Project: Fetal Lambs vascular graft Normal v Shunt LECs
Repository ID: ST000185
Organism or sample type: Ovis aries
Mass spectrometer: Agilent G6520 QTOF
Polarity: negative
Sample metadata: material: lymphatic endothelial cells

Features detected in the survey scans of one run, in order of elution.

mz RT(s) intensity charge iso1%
252.908 1264 1.4e3 - -
558.064 1264 8.8e2 - -
254.900 1265 1.5e3 - -
866.004 1265 1.1e3 - -
396.216 1265 1.0e3 - -
311.166 1265 9.8e2 - -
209.002 1265 8.8e2 - -
354.952 1266 1.0e3 - -
294.887 1266 9.7e2 - -
248.971 1267 1.9e3 - -
406.535 1267 1.6e3 - -
518.851 1267 1.3e3 - -
500.848 1267 1.0e3 1 44
274.881 1267 9.8e2 3 54
280.236 1268 1.0e3 - -
440.861 1269 1.7e3 - -
192.882 1269 1.7e3 - -
318.511 1269 1.3e3 - -
256.898 1269 1.0e3 - -
196.878 1270 1.5e3 - -
410.854 1270 1.4e3 - -
473.844 1270 1.2e3 - -
166.023 1270 1.1e3 - -
197.039 1270 1.1e3 - -
535.806 1272 1.0e3 - -
1176.233 1272 8.7e2 - -
300.991 1274 1.1e3 - -
460.905 1274 9.7e2 - -
438.853 1275 1.6e3 - -
414.863 1276 1.8e3 - -
398.861 1276 1.8e3 - -
282.254 1276 1.1e3 - -
196.884 1276 1.1e3 - -
186.975 1278 9.4e2 - -
122.031 1279 1.3e3 - -
358.874 1279 9.2e2 - -
174.955 1280 1.9e3 - -
433.294 1281 2.1e3 1 30
346.051 1283 8.9e2 - -
456.830 1286 2.3e3 1 40
338.894 1286 1.3e3 - -
691.974 1287 1.5e3 - -
358.878 1287 1.1e3 - -
256.895 1287 9.3e2 - -
235.033 1288 2.1e3 - -
412.829 1288 2.1e3 - -
426.019 1288 1.4e3 - -
196.880 1288 1.4e3 - -
252.905 1288 1.2e3 - -
293.892 1288 9.7e2 - -
407.279 1288 9.0e2 - -
233.922 1288 8.7e2 - -
410.852 1289 1.5e3 - -
278.943 1289 1.4e3 - -
300.995 1290 1.1e3 - -
458.830 1290 9.4e2 - -
395.866 1291 2.2e3 - -
476.839 1291 1.7e3 - -
473.846 1291 1.4e3 - -
265.033 1291 1.2e3 - -
656.790 1291 8.8e2 - -
216.923 1292 1.2e3 - -
434.877 1292 1.2e3 - -
338.898 1293 1.1e3 - -
198.998 1294 1.2e3 - -
199.167 1294 9.3e2 - -
143.107 1295 1.4e3 - -
384.965 1295 1.4e3 - -
275.016 1295 1.4e3 - -
294.889 1295 1.3e3 - -
209.005 1295 9.5e2 - -
252.911 1297 1.2e3 - -
524.979 1297 1.0e3 - -
554.946 1297 9.4e2 - -
582.948 1298 1.6e3 - -
171.137 1298 1.5e3 - -
201.024 1298 1.5e3 - -
566.940 1298 1.4e3 - -
291.199 1298 1.0e3 - -
1044.978 1299 1.2e3 - -
691.980 1299 1.2e3 - -
325.184 1299 1.2e3 - -
540.954 1299 1.0e3 - -
300.999 1299 9.4e2 - -
276.948 1301 1.3e3 - -
1044.969 1301 1.3e3 - -
216.926 1301 1.1e3 - -
677.935 1301 1.0e3 - -
227.202 1301 9.6e2 - -
464.988 1302 1.7e3 1 50
519.992 1302 1.5e3 - -
625.954 1302 1.3e3 - -
623.918 1302 9.5e2 - -
583.939 1302 9.2e2 - -
659.928 1303 1.7e3 1 39
544.461 1303 1.3e3 - -
479.963 1303 1.1e3 - -
500.859 1303 9.6e2 - -
605.996 1304 2.0e3 - -
197.038 1304 1.0e3 - -
443.253 1304 8.8e2 - -
256.899 1305 1.4e3 - -
305.218 1305 1.1e3 - -
564.942 1305 9.5e2 - -
250.018 1305 9.0e2 - -
438.858 1306 1.6e3 - -
254.907 1306 1.3e3 - -
456.835 1307 1.3e3 - -
170.832 1307 1.1e3 - -
444.019 1307 1.0e3 - -
440.859 1308 1.5e3 1 31
282.250 1308 1.5e3 - -
192.884 1308 1.1e3 - -
558.061 1308 1.0e3 - -
264.034 1308 9.6e2 - -
518.847 1309 1.5e3 - -
234.917 1310 1.9e3 - -
141.016 1311 1.6e3 - -
184.986 1311 1.1e3 - -
354.848 1311 9.2e2 - -
176.933 1312 1.4e3 - -
218.924 1312 1.2e3 - -
500.852 1312 9.9e2 - -
410.856 1313 1.4e3 - -
186.977 1314 1.0e3 - -
312.893 1314 9.2e2 - -
253.028 1314 9.0e2 - -
252.910 1315 1.2e3 - -
184.984 1315 1.2e3 - -
354.853 1315 9.7e2 - -
192.993 1316 1.8e3 - -
196.878 1316 1.6e3 - -
280.939 1316 1.0e3 - -
171.138 1318 1.2e3 - -
196.880 1320 1.3e3 - -
115.076 1320 8.8e2 - -
436.859 1321 1.9e3 1 26
194.886 1321 1.8e3 - -
577.818 1321 9.5e2 - -
414.537 1321 9.0e2 - -
276.953 1322 1.2e3 - -
199.170 1322 1.1e3 - -
408.861 1323 1.7e3 - -
414.542 1324 1.2e3 - -
579.813 1324 1.1e3 - -
196.886 1329 1.1e3 - -
318.511 1329 1.0e3 - -
439.868 1329 9.1e2 - -
438.854 1330 1.7e3 - -
209.005 1330 1.0e3 - -
458.832 1331 1.1e3 - -
198.955 1331 9.2e2 - -
254.902 1332 1.9e3 - -
433.294 1334 1.5e3 1 40
293.891 1334 1.2e3 - -
234.918 1335 1.3e3 - -
325.186 1337 9.0e2 - -
338.981 1338 1.9e3 - -
196.878 1338 1.5e3 - -
166.021 1338 1.1e3 - -
284.265 1338 1.1e3 - -
457.834 1338 9.7e2 - -
229.010 1338 9.0e2 - -
410.855 1339 1.6e3 - -
438.858 1339 1.5e3 - -
807.990 1339 1.3e3 - -
222.027 1339 1.2e3 - -
171.139 1339 1.1e3 - -
256.899 1339 1.1e3 - -
250.020 1339 9.1e2 - -
192.994 1340 2.0e3 - -
278.943 1340 1.5e3 - -
294.885 1340 1.1e3 - -
256.895 1341 1.2e3 - -
305.216 1341 1.1e3 - -
337.897 1342 2.2e3 - -
552.818 1343 9.7e2 - -
310.901 1344 2.1e3 - -
518.849 1344 1.9e3 - -
223.024 1344 1.3e3 - -
196.885 1344 1.2e3 - -
252.903 1344 1.1e3 - -
171.137 1345 1.1e3 - -
199.169 1345 1.0e3 - -
193.028 1346 1.8e3 - -
176.930 1346 1.4e3 - -
275.016 1346 1.0e3 - -
161.005 1346 9.5e2 - -
156.946 1347 1.9e3 - -
186.974 1347 1.4e3 - -
161.002 1347 9.4e2 - -
706.994 1348 1.9e3 - -
338.983 1348 1.9e3 - -
252.907 1348 1.2e3 - -
300.994 1348 1.1e3 - -
543.955 1348 1.0e3 - -
294.890 1349 1.2e3 - -
325.184 1349 9.8e2 - -
430.834 1349 9.3e2 - -
194.881 1350 2.1e3 - -
198.999 1350 1.9e3 - -
264.950 1350 1.7e3 - -
222.025 1351 1.3e3 - -
458.830 1351 9.6e2 - -
462.898 1351 8.8e2 - -
196.879 1352 1.5e3 - -
536.808 1352 1.1e3 - -
248.971 1354 1.2e3 - -
98.952 1354 9.5e2 - -
517.854 1354 8.8e2 - -
476.840 1355 1.9e3 1 39
205.010 1355 8.8e2 - -
535.808 1356 1.5e3 - -
191.011 1356 1.2e3 - -
354.852 1356 9.8e2 - -
170.833 1356 9.4e2 - -
432.920 1357 1.2e3 - -
476.837 1358 2.2e3 1 33
358.877 1358 1.3e3 - -
338.986 1359 1.3e3 - -
434.881 1359 1.2e3 - -
396.217 1359 9.4e2 - -
233.044 1359 9.2e2 - -
282.251 1360 1.4e3 - -
158.920 1360 9.0e2 - -
338.896 1361 1.7e3 - -
216.923 1361 1.6e3 - -
438.852 1361 1.5e3 - -
234.920 1361 1.4e3 - -
256.895 1361 1.1e3 - -
476.842 1362 2.0e3 - -
265.032 1362 1.5e3 - -
457.830 1362 1.3e3 - -
218.921 1362 9.5e2 - -
448.881 1362 9.4e2 - -
256.234 1363 1.1e3 - -
443.255 1363 1.0e3 - -
455.831 1363 9.5e2 - -
172.830 1363 9.5e2 - -
171.133 1364 1.0e3 - -
252.910 1364 8.9e2 - -
416.866 1364 8.8e2 - -
294.886 1365 1.1e3 - -
191.013 1365 9.4e2 - -
222.029 1366 1.3e3 - -
438.858 1368 1.9e3 - -
122.034 1368 1.1e3 - -
460.900 1368 1.0e3 - -
352.855 1369 2.3e3 - -
192.883 1369 2.1e3 - -
234.922 1369 1.4e3 - -
218.924 1369 1.2e3 - -
866.005 1369 9.4e2 - -
134.972 1369 9.3e2 - -
442.861 1369 9.2e2 - -
176.977 1369 8.8e2 - -
436.863 1370 1.8e3 - -
432.924 1370 1.5e3 - -
462.905 1370 1.0e3 - -
280.939 1370 1.0e3 - -
439.870 1370 9.9e2 - -
338.982 1371 1.5e3 - -
498.876 1372 8.9e2 - -
257.923 1373 1.1e3 - -
318.512 1373 8.8e2 - -
370.869 1374 1.7e3 - -
458.829 1374 1.1e3 - -
229.012 1374 9.3e2 - -
416.875 1374 8.8e2 1 39
638.027 1375 1.1e3 - -
318.895 1376 1.1e3 - -
233.042 1377 1.0e3 - -
265.034 1378 1.5e3 - -
248.970 1378 1.2e3 - -
234.918 1379 1.5e3 - -
252.905 1379 1.2e3 - -
191.016 1379 1.1e3 - -
184.983 1379 1.1e3 - -
254.954 1379 1.0e3 - -
158.921 1380 8.8e2 - -
434.880 1381 1.2e3 - -
186.975 1382 1.3e3 - -
216.925 1382 1.2e3 - -
300.992 1382 1.0e3 - -
352.854 1383 2.3e3 - -
438.857 1383 1.5e3 - -
250.020 1383 1.2e3 - -
209.005 1383 1.1e3 - -
251.015 1383 1.0e3 - -
163.005 1383 9.1e2 - -
623.921 1384 1.8e3 1 25
196.883 1384 1.6e3 - -
176.045 1384 1.3e3 - -
543.958 1385 1.8e3 - -
176.928 1385 1.1e3 - -
158.923 1386 9.9e2 - -
233.924 1387 1.1e3 - -
519.854 1387 1.0e3 - -
229.014 1387 1.0e3 - -
380.910 1388 1.1e3 - -
881.024 1389 2.3e3 1 27
276.957 1389 1.4e3 - -
776.089 1389 1.0e3 2 72
256.237 1390 9.8e2 - -
186.973 1391 1.7e3 - -
234.919 1391 1.5e3 - -
656.791 1391 1.0e3 - -
161.004 1391 1.0e3 - -
1062.017 1391 9.2e2 - -
500.852 1392 1.5e3 - -
222.026 1392 1.4e3 - -
408.862 1392 1.3e3 - -
509.733 1392 1.3e3 3 62
257.925 1392 1.2e3 - -
191.011 1392 9.7e2 - -
256.897 1393 1.1e3 - -
396.216 1393 1.0e3 - -
259.920 1394 1.0e3 - -
355.961 1394 9.1e2 - -
438.860 1395 1.4e3 - -
458.830 1396 8.8e2 - -
294.890 1397 1.5e3 - -
434.880 1399 1.0e3 - -
325.183 1399 9.1e2 - -
518.849 1400 2.2e3 - -
416.878 1401 1.0e3 - -
436.860 1402 1.7e3 - -
462.905 1402 9.3e2 - -
251.017 1403 1.1e3 - -
264.032 1403 1.1e3 - -
275.016 1403 1.1e3 - -
300.993 1404 1.1e3 - -
300.989 1405 1.1e3 - -
293.890 1406 1.5e3 - -
354.851 1406 1.1e3 - -
138.938 1406 9.9e2 - -
186.976 1407 1.3e3 - -
276.952 1409 1.7e3 - -
196.878 1409 1.5e3 - -
408.856 1409 1.2e3 - -
176.931 1411 1.6e3 - -
216.922 1411 1.4e3 - -
218.923 1411 1.2e3 - -
280.942 1411 1.1e3 - -
442.013 1412 1.1e3 - -
416.873 1412 8.8e2 - -
358.878 1413 1.8e3 - -
294.888 1413 1.3e3 - -
233.925 1413 1.2e3 - -
656.792 1413 1.2e3 - -
413.860 1414 9.9e2 - -
192.993 1415 1.5e3 - -
579.815 1415 1.2e3 - -
744.083 1416 1.0e3 - -
252.903 1417 1.3e3 - -
253.026 1417 1.0e3 - -
311.171 1417 8.9e2 - -
457.831 1418 1.3e3 - -
256.898 1418 1.1e3 - -
408.861 1419 1.3e3 - -
176.045 1419 1.3e3 - -
520.847 1419 9.8e2 - -
422.851 1419 9.0e2 - -
193.022 1420 2.2e3 - -
251.015 1420 1.1e3 - -
442.860 1420 8.9e2 - -
1031.013 1421 1.1e3 - -
134.971 1423 9.3e2 - -
234.922 1424 1.5e3 - -
168.963 1424 9.7e2 - -
256.236 1425 1.0e3 - -
500.843 1426 1.8e3 - -
338.983 1426 1.3e3 - -
218.923 1426 1.2e3 - -
282.251 1427 1.4e3 - -
580.813 1428 1.2e3 - -
253.029 1428 9.5e2 - -
521.975 1429 1.3e3 - -
220.923 1430 9.6e2 - -
430.835 1431 1.2e3 - -
276.956 1432 1.7e3 - -
408.861 1432 1.6e3 - -
216.924 1432 1.5e3 - -
264.031 1432 1.0e3 - -
276.951 1433 1.7e3 - -
439.870 1433 1.2e3 - -
222.025 1433 1.2e3 - -
248.970 1433 1.2e3 - -
318.900 1433 1.1e3 - -
458.831 1433 9.7e2 - -
252.902 1434 1.3e3 - -
193.029 1435 1.7e3 - -
535.808 1436 1.5e3 - -
458.903 1436 9.8e2 - -
205.016 1436 9.2e2 - -
233.041 1437 1.0e3 - -
192.992 1438 1.8e3 - -
594.775 1439 9.6e2 - -
432.927 1440 1.9e3 - -
413.864 1440 9.7e2 - -
